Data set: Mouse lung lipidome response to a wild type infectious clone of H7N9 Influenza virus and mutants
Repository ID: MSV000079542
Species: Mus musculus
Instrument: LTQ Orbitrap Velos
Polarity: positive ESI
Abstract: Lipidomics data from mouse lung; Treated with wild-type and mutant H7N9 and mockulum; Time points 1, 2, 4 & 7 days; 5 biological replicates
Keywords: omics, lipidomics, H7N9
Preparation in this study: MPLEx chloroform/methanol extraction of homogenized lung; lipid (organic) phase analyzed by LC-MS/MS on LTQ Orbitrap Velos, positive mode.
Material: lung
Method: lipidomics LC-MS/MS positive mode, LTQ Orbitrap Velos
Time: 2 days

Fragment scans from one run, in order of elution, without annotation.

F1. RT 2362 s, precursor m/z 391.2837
{"mz": [113.0612,148.9626,166.9933,261.0237,279.1023,373.3386], "abundance": [370,992,199,249,999,69]}

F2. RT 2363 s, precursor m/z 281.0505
{"mz": [123.0635,155.1852,167.0570,193.2452,207.1301,221.1346,223.2281,225.0673,235.2426,237.1649,245.2150,262.2135,263.2482,264.2473], "abundance": [55,37,36,39,57,170,71,50,121,42,238,37,999,54]}

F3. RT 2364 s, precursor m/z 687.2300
{"mz": [343.0633,344.0512,357.1640,429.1577,430.1472,431.1193,432.0246,557.1966,589.5519,610.2116,629.4597,652.3590,668.5411,669.5209], "abundance": [180,175,170,350,568,879,999,174,204,135,222,144,152,636]}

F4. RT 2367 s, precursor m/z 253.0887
{"mz": [111.1519,125.1527,151.0814,155.1263,169.0441,193.1418,195.0399,197.1155,207.1494,209.1586,211.0504,212.2307,217.1572,235.1528], "abundance": [42,34,41,43,53,194,726,132,63,49,761,37,180,999]}

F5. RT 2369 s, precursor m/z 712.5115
{"mz": [154.9642,211.0170,313.2946,361.3999,375.3682,376.2953,393.3113,449.4269,450.3991,571.5975,576.0122,576.7010,649.3729,694.5161], "abundance": [283,300,256,413,339,254,323,477,327,376,438,999,339,605]}

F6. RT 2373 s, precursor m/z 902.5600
{"mz": [597.6000,603.5699,618.4496,717.6237,740.5876,782.7323,815.5840,816.5378,817.5834,842.5398,844.5320,883.9805,884.6603,885.5497], "abundance": [212,278,137,385,215,152,999,285,856,194,153,191,466,155]}

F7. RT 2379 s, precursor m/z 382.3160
{"mz": [103.0658,175.0498,337.1008,364.3497,365.3190], "abundance": [999,577,295,278,51]}

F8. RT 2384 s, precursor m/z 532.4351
{"mz": [293.2287,339.1623,427.3145,431.2344,433.3068,451.2507,469.2756,472.3283,475.5779,476.2748,487.3011,488.2927,514.3455,515.3685], "abundance": [60,48,35,142,520,71,154,81,87,36,999,79,248,307]}

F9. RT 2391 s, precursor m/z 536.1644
{"mz": [147.0655,149.0448,167.0553,221.0840,223.0633,225.0427,239.0944,281.0511,299.0617,326.9653,341.0178,344.9761,359.0284,415.0363], "abundance": [55,615,114,133,115,59,57,879,999,73,110,273,145,465]}

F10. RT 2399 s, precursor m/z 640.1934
{"mz": [281.0227,297.1384,298.9522,355.1478,371.1545,373.1175,455.4467,576.6929,577.6005,579.0466,583.3359,595.0191,621.6711,622.4077], "abundance": [995,995,306,546,146,197,153,122,226,112,181,999,224,292]}

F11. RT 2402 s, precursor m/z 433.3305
{"mz": [85.1121,99.0970,127.0471,141.0520,148.9484,275.0366,289.0288,293.1037,307.1023,320.9342,322.9283], "abundance": [276,111,489,564,145,999,960,139,104,48,36]}

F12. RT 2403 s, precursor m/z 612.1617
{"mz": [149.0446,221.0838,239.0955,281.0515,283.0496,285.0092,286.0081,287.0062,299.0620,301.0587,355.0691,356.0696,357.0673,402.9791], "abundance": [326,373,146,173,121,309,151,274,248,201,592,491,999,166]}

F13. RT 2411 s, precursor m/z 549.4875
{"mz": [121.1092,123.0883,135.0471,137.0554,149.0753,219.1630,221.1330,237.1788,239.1570,265.1898,293.2835,475.4050,531.4170,549.4813], "abundance": [22,52,46,29,24,62,24,280,193,48,52,60,49,999]}

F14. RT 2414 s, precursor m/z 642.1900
{"mz": [281.0176,282.9686,297.0156,299.0981,355.0608,371.0777,445.0739,593.1266,596.5861,597.2461,607.1392,623.4337,624.4534,625.4669], "abundance": [99,195,165,190,322,436,247,999,96,245,144,99,172,92]}

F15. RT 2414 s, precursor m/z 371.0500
{"mz": [116.9681,195.0359,268.9498,310.9970,329.0075,353.0438,371.0547], "abundance": [156,999,86,108,109,42,65]}

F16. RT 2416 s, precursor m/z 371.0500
{"mz": [128.9920,146.9770,194.9865,241.0775,259.1258,268.8935,294.9648,310.8911,313.0304,325.2520,328.9942,353.0241,354.0348,355.0764], "abundance": [112,93,253,113,309,48,149,95,35,43,999,298,31,247]}

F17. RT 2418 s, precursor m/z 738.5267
{"mz": [265.1674,375.2602,480.4056,553.4468,597.5299,602.6287,608.4991,639.5259,675.6525,678.5643,680.7812,693.5541,720.6471,721.5592], "abundance": [175,458,188,269,933,272,224,324,728,307,192,679,999,467]}

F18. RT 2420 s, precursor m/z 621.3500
{"mz": [161.0708,224.9732,228.9981,239.0012,281.0980,295.1038,337.1573,351.1618,415.1444,416.1372,509.1628,565.2343], "abundance": [38,141,85,175,42,33,136,36,999,80,48,297]}

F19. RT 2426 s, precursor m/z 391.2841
{"mz": [71.1049,113.1063,148.9908,167.0129,261.0315,279.1331,373.4053], "abundance": [135,370,956,182,209,999,86]}

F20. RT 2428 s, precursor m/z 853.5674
{"mz": [211.0150,230.9769,387.1649,525.2195,623.4658,668.6168,699.5166,723.3807,768.7240,790.7446,793.6047,794.6421,795.5969,835.6226], "abundance": [160,298,539,731,585,354,306,210,231,184,184,166,165,999]}

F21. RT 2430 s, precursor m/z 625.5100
{"mz": [159.0487,171.0846,183.2012,185.1421,201.1455,239.1423,240.1578,313.3348,314.2695,315.2592,368.2769,369.3053,520.1842,607.4470], "abundance": [168,220,216,189,194,224,165,904,999,394,266,241,170,405]}

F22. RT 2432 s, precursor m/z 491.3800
{"mz": [445.3051,446.3204,473.3452], "abundance": [119,999,135]}

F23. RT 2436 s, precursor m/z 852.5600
{"mz": [287.0032,386.3300,578.5289,653.6588,667.6188,698.5502,765.5863,767.5732,789.3975,792.5659,793.5530,794.6775,834.6569,835.8003], "abundance": [148,155,167,260,999,150,531,496,161,273,280,343,980,158]}

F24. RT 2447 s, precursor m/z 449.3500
{"mz": [85.1136,99.1257,141.0465,142.0967,143.1632,289.3073,290.1630,291.1319,307.2267,308.1891,309.1789,313.2623,393.1995,431.2933], "abundance": [284,154,659,617,120,206,555,488,192,593,999,327,148,329]}

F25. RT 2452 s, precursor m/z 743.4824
{"mz": [194.9651,413.3487,487.3649,549.5280,550.4016,571.4982,589.5184,725.5846], "abundance": [999,35,33,830,33,980,96,51]}

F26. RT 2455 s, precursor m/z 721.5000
{"mz": [184.0177,195.1116,371.3983,499.4075,578.7441,591.3267,595.5719,623.5748,662.4209,685.8771,687.5175,703.6040,704.7675,721.5093], "abundance": [999,147,140,134,410,177,394,403,161,166,151,643,187,882]}

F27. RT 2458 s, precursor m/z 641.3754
{"mz": [194.9346,281.1048,297.0800,298.2155,355.1719,469.2444,560.5546,577.5612,578.4377,595.5795,596.3401,622.6157,623.4058,624.5496], "abundance": [999,63,91,53,41,40,61,56,75,40,110,44,93,59]}

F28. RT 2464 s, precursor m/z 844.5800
{"mz": [184.0724,339.2280,564.2520,625.6237,626.5747,627.5498,649.4930,659.6304,672.6470,746.6327,781.4473,785.5770,788.5576,826.4197], "abundance": [78,63,52,122,73,151,204,999,66,57,55,78,108,125]}

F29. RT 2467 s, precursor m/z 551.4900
{"mz": [149.1013,219.2649,220.2048,237.1621,238.1441,239.1492,240.2382,241.2524,314.2231,315.3779,469.3486,477.4655,491.3112,533.3633], "abundance": [189,157,331,923,658,999,545,278,254,155,330,236,180,616]}

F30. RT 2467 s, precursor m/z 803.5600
{"mz": [184.0729,185.0764,219.1740,220.1772,221.1804], "abundance": [999,125,294,182,41]}

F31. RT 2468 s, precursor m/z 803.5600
{"mz": [184.0104,203.1241,204.0887,219.1345,220.1409,221.1040,561.0590,617.8162,618.6406,729.7319,730.5839,784.6000,785.7676,786.5417], "abundance": [32,79,43,999,746,176,38,37,60,44,129,35,222,570]}

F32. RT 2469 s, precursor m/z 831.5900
{"mz": [184.0729,207.9975,219.1739,220.1772,221.1804], "abundance": [191,32,999,711,129]}

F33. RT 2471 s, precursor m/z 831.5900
{"mz": [184.0315,203.0655,204.0706,219.0928,220.0764,221.0946,447.4061,646.6216,733.6428,771.6813,772.6783,786.6731,812.8746,813.6208], "abundance": [57,86,72,999,726,126,35,128,51,41,47,54,39,96]}

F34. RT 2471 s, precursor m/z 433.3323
{"mz": [99.0765,127.0613,141.0391,148.9436,275.0594,289.0641,293.1108,307.1239,320.8651,322.8415,415.3105], "abundance": [113,385,480,423,999,910,160,172,115,67,49]}

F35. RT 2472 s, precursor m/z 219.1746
{"mz": [89.0878,123.1176,137.1015,145.1503,147.9703,149.1302,159.0385,161.1201,163.1841,177.0535,178.0307,191.1719,201.0543,203.1697], "abundance": [82,49,87,195,98,277,235,188,222,406,268,114,384,999]}

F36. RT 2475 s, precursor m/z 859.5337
{"mz": [282.9785,313.3147,343.2904,547.1987,577.6525,599.5422,652.5101,673.6230,674.5914,761.6277,772.5095,799.5398,841.6978,842.5339], "abundance": [95,46,54,61,35,999,54,42,428,31,145,46,104,31]}

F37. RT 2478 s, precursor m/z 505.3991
{"mz": [178.1562,279.1545,281.0074,283.0475,311.1732,425.2959,431.6632,442.4208,444.4980,447.2147,459.4373,460.3700,487.5168,488.7216], "abundance": [212,192,408,175,172,199,253,193,169,274,453,999,947,304]}

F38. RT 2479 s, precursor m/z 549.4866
{"mz": [121.0110,123.0348,135.0259,137.0386,139.0404,149.0401,219.1363,237.1538,239.1766,293.1699,313.2056,475.4295,531.4725,549.4948], "abundance": [38,44,66,40,16,33,115,330,189,53,104,38,18,999]}

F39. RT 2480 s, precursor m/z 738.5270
{"mz": [364.2730,375.2773,553.4969,566.4922,584.6960,597.4934,602.5963,657.5082,675.4169,678.4902,680.5902,692.9083,693.6100,720.6031], "abundance": [340,979,893,352,333,616,486,669,938,291,643,317,865,999]}

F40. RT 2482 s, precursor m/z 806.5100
{"mz": [152.0065,184.0731,219.1740,241.1561,370.1736,588.3401,806.5068], "abundance": [91,129,72,73,316,202,999]}

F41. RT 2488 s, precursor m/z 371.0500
{"mz": [128.9922,146.9557,195.0047,241.1327,259.0753,294.9536,310.9503,328.9503,329.7917,352.4216,353.0611,355.0601], "abundance": [73,70,214,80,238,144,130,999,31,32,189,112]}

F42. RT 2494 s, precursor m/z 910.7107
{"mz": [283.0824,357.0672,627.5872,628.6233,647.6667,648.6140,649.7221,650.5702,651.6234,725.6915,765.5558,823.6633,892.7977,910.7029], "abundance": [155,119,146,224,151,339,271,999,171,155,282,144,155,162]}

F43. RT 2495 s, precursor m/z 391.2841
{"mz": [113.0906,148.9438,166.9691,260.9783,279.1237,373.3524], "abundance": [353,916,195,221,999,101]}

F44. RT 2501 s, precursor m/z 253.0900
{"mz": [123.0696,151.0948,169.0112,175.1613,176.9945,192.9729,194.9572,197.1105,207.1849,210.9218,217.1121,225.0760,235.0716,235.9252], "abundance": [60,57,70,66,56,226,999,103,129,759,219,55,920,58]}

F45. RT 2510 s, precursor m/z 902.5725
{"mz": [286.9510,455.3698,456.3173,469.2883,470.3328,599.4888,603.6237,647.3878,717.5988,815.4897,817.6339,842.5547,866.5453,884.6455], "abundance": [999,276,330,247,221,133,133,99,157,213,300,246,98,414]}

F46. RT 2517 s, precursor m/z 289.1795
{"mz": [106.1173,107.1223,151.1621,226.1154,227.0609,228.1826,229.0702,230.1106,243.1344,244.1117,245.0390,261.1343,271.1218,272.1559], "abundance": [347,292,113,117,104,136,175,141,117,262,187,180,999,329]}

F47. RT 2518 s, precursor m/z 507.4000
{"mz": [155.0810,225.0222,283.1204,308.3273,367.4023,444.3093,447.4238,448.3705,449.4385,461.3027,462.3454,471.4251,489.4928,490.4052], "abundance": [143,50,47,84,46,80,140,109,77,126,999,53,554,130]}

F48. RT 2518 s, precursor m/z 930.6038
{"mz": [268.9807,286.9903,287.9933,305.0013], "abundance": [33,999,172,47]}

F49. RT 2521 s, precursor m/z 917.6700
{"mz": [469.3093,470.2975,471.3073,472.0499,899.5287], "abundance": [550,999,601,31,66]}

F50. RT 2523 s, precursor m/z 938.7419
{"mz": [502.3583,673.8668,675.6666,793.4939,794.5331,797.8937,835.7644,851.6558,865.4651,878.7148,880.6788,894.8542,904.1877,920.6481], "abundance": [100,95,210,553,113,146,97,232,97,283,153,227,99,999]}

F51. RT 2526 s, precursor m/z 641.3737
{"mz": [194.9959,469.4452,560.5828,578.5445,596.5305,622.9111,623.7084], "abundance": [999,31,32,39,61,37,59]}

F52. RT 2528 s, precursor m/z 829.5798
{"mz": [184.1591,203.2092,219.1803,363.2396,525.2960,599.6702,644.6936,675.6116,742.6780,769.6129,770.6753,771.6168,811.6249,812.5681], "abundance": [86,66,999,100,136,75,209,87,125,126,151,68,267,78]}

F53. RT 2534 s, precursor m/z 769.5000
{"mz": [194.9719,575.5680,597.5311,598.4910,615.5410], "abundance": [414,363,999,31,58]}

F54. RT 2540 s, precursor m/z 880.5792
{"mz": [257.9957,575.4823,623.4714,695.5676,779.5157,780.5616,793.5658,820.4810,822.6472,835.6191,862.5723], "abundance": [110,999,267,93,153,31,253,61,35,66,121]}

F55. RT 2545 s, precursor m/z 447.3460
{"mz": [99.0781,141.0673,289.0734,307.1523], "abundance": [173,714,999,307]}

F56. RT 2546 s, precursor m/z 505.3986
{"mz": [281.1129,282.9263,309.2422,332.3274,360.1768,375.3497,405.3672,415.3716,418.2707,424.2026,447.4526,460.4345,469.5615,487.4860], "abundance": [151,111,88,76,142,86,130,95,95,78,110,999,163,391]}

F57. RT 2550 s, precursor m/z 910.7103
{"mz": [612.5635,648.5625,649.6544,650.7000,791.5741,823.8529,825.6079,829.6548,834.8228,838.6462,847.8759,850.6057,865.8749,892.5522], "abundance": [187,241,175,334,999,429,212,190,322,193,207,329,249,568]}

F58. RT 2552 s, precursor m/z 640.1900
{"mz": [144.9286,184.0729,223.0633,225.0435,281.0506,283.2629,297.0812,299.0616,355.0694,371.1016], "abundance": [30,35,351,50,317,34,183,441,999,42]}

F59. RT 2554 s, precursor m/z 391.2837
{"mz": [71.0795,113.1132,148.9481,166.9720,261.1031,279.1110,346.1807,373.3634], "abundance": [102,364,965,204,215,999,33,99]}

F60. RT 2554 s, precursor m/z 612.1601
{"mz": [149.0445,221.0838,223.0646,225.0426,239.0946,281.0509,285.0094,287.0078,299.0615,301.0583,355.0695,356.0698,357.0672,402.9829], "abundance": [212,314,280,113,115,320,290,158,330,129,999,403,884,171]}

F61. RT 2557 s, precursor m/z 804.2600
{"mz": [183.9709,281.0109,297.0358,341.0742,355.1515,371.0761,429.0872,445.0799,503.0846,519.1123,523.2123,619.6338,740.5220,741.1761], "abundance": [143,372,155,147,364,586,599,417,999,233,237,204,141,593]}

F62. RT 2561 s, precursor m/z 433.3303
{"mz": [99.1247,127.0366,141.0141,148.9167,210.9328,275.0276,289.0628,293.1012,307.1227,320.8863,321.8617,322.8913,415.1943,416.2917], "abundance": [102,384,537,313,31,999,901,205,203,331,44,258,129,31]}

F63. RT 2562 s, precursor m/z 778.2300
{"mz": [183.9762,281.0400,355.1334,371.0876,373.0760,429.1546,431.1426,447.1621,503.1248,504.1023,505.0773,606.6233,743.0531,760.5446], "abundance": [278,73,71,95,123,77,124,147,116,82,270,88,999,76]}

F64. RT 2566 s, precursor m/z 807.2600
{"mz": [183.9852,355.0977,356.1173,374.1160,430.2314,431.0754,446.1824,447.2341,448.2157,504.1571,505.0811,506.1621,743.6320,744.2455], "abundance": [757,229,260,253,268,308,229,347,354,400,352,875,264,999]}

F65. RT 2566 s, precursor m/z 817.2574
{"mz": [184.0192,219.1334,575.6350,599.5173,600.5635,601.5518,632.6729,633.6013,645.6013,646.6389,689.4382,745.5111,799.6720,800.6196], "abundance": [69,105,39,237,999,592,64,334,85,34,45,120,52,41]}

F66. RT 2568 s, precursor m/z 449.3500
{"mz": [85.0972,86.0722,99.0552,100.1075,141.0342,142.0664,143.0594,289.0897,290.1408,291.1107,308.1366,309.1431,313.2231,431.3022], "abundance": [227,89,241,112,670,578,143,429,999,965,205,270,62,63]}

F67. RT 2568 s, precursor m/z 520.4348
{"mz": [169.0996,289.2160,319.1245,390.2745,457.4873,458.2714,460.3603,462.4094,475.3131,484.5707,502.4940,503.4172,504.1682,511.9453], "abundance": [86,101,94,144,121,87,138,153,999,90,586,585,87,234]}

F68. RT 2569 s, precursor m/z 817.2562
{"mz": [98.9856,124.9996,146.8277,184.0730,185.0764,195.0021,198.9738,219.1750,313.2722,329.8965,348.1744,353.0999,640.4030], "abundance": [33,72,34,999,124,51,135,85,51,32,39,42,34]}

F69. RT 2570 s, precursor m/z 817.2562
{"mz": [183.9790,219.1280,313.2519,599.5502,600.5605,631.5808,632.5625,645.5438,688.3051,744.4534,799.5824], "abundance": [99,233,39,999,936,111,190,53,49,117,57]}

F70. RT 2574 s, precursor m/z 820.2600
{"mz": [184.0732,195.0027,625.5195,626.5233,647.5010,648.5071], "abundance": [609,999,88,49,108,63]}

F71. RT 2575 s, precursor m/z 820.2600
{"mz": [184.0837,194.9074,575.5880,576.6812,625.6331,626.6000,635.5319,647.5364,648.5653,665.5448,801.7236,802.7601], "abundance": [54,121,80,56,113,58,37,999,528,35,36,34]}

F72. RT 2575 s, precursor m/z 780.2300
{"mz": [184.0731,185.0771,207.0521,227.1998,255.2332], "abundance": [999,107,30,35,32]}

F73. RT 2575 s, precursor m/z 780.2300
{"mz": [184.0013,373.0701,431.2076,447.2001,505.1974,507.2360,607.4763,608.5929,639.5793,721.6302,744.2482,745.1824,761.5902,762.5714], "abundance": [427,126,115,114,216,201,133,160,179,168,144,999,164,271]}

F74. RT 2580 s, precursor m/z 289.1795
{"mz": [106.1212,107.0947,171.1323,201.1611,212.1333,215.1171,227.1757,229.0155,231.1922,235.0690,244.2781,253.2349,271.3026,272.1709], "abundance": [195,129,102,92,66,52,98,85,82,65,116,97,999,187]}

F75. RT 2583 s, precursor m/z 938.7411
{"mz": [465.2201,587.6101,618.2858,658.1974,683.2314,713.8867,792.5559,793.5945,817.5266,822.6348,906.6281,919.9707,920.9174,921.8474], "abundance": [153,211,281,137,143,210,999,318,139,169,139,140,316,262]}

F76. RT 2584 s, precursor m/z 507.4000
{"mz": [155.1387,156.1580,289.2157,303.2587,304.0945,308.2401,444.3588,447.3309,448.3796,449.3795,461.1701,462.3163,489.4033,490.3599], "abundance": [76,67,40,33,40,68,60,68,78,39,125,999,328,32]}

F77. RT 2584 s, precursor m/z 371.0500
{"mz": [116.9680,195.0358,268.9496,310.9967,329.0073,353.0435,371.0544], "abundance": [147,999,84,100,108,44,66]}

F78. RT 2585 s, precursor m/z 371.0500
{"mz": [128.9880,147.0114,194.9768,241.0890,259.1400,268.7219,294.9159,310.9518,325.1411,328.9768,329.8258,353.0309,355.0994], "abundance": [83,92,211,97,290,67,93,85,36,999,30,229,314]}

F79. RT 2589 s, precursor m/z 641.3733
{"mz": [195.0217,195.9847,283.1009,355.0862,371.1082,561.5208,579.4434,584.4833,593.1270,597.5133,598.4620,607.1832,624.5857,625.4988], "abundance": [999,153,78,160,236,90,237,121,408,178,78,171,427,157]}

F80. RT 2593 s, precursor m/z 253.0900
{"mz": [97.1136,147.1335,151.0982,165.1240,169.0446,179.1268,192.9748,194.9988,197.1425,207.1635,210.9714,217.1701,225.2338,235.1467], "abundance": [58,52,46,54,87,39,208,612,146,97,999,181,46,910]}

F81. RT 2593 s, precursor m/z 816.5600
{"mz": [184.1007,599.5494,629.7864,630.6453,631.6105,632.5446,645.6331,798.8928], "abundance": [103,953,65,82,999,38,53,82]}

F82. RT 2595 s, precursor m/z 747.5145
{"mz": [184.0732,185.0767,463.2227], "abundance": [999,118,43]}

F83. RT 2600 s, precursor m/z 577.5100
{"mz": [123.1354,163.1608,240.2944,263.2747,264.2086,265.1429,319.2110,320.2889,321.3178,503.6578,517.3265,521.5327,559.5741,560.5426], "abundance": [236,204,434,485,709,329,562,750,835,409,236,430,999,521]}

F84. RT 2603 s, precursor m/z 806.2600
{"mz": [184.0094,281.0936,355.1387,371.0810,372.1961,431.1122,447.2044,503.1969,504.1814,505.1399,621.6885,719.5342,743.2400,788.6864], "abundance": [999,202,167,264,159,254,278,183,207,564,402,176,531,270]}

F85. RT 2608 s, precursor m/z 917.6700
{"mz": [469.3522,470.3565,471.3747,830.6173,857.6348,881.5073,899.6990], "abundance": [555,999,577,34,44,33,79]}

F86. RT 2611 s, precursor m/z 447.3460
{"mz": [85.1220,99.0821,141.0283,148.9554,289.0692,307.1425], "abundance": [144,146,579,53,999,180]}

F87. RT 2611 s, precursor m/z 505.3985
{"mz": [181.0808,281.0592,333.3253,366.2712,384.7473,420.8481,423.0193,431.3819,449.3063,450.1131,459.3351,460.3780,487.3766,488.3399], "abundance": [54,49,54,56,83,54,49,101,72,52,171,999,385,123]}

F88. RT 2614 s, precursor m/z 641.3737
{"mz": [194.9751,339.1524,469.4422,561.0037,565.4451,577.5867,578.4922,581.5433,583.4099,595.5889,596.6355,623.2731,624.0244,624.6406], "abundance": [999,32,42,57,39,63,72,37,80,32,37,167,39,50]}

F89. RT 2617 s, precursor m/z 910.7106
{"mz": [431.2894,628.5577,648.5714,649.5074,650.5325,651.4828,725.5718,770.6576,791.5710,823.5699,852.4403,866.6378,892.5587,893.6324], "abundance": [326,216,207,335,695,357,382,330,999,708,256,216,607,302]}

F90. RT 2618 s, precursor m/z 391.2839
{"mz": [113.1074,148.9707,167.0059,261.0880,279.1289,373.3000], "abundance": [343,999,188,226,993,62]}

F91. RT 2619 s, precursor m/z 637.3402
{"mz": [215.0995,229.0723,285.0840,297.1241,311.1351,353.1765,367.2783,375.1084,385.1862,417.1989,431.1896,432.1766,581.2953], "abundance": [41,75,55,162,42,230,110,388,35,33,999,78,162]}
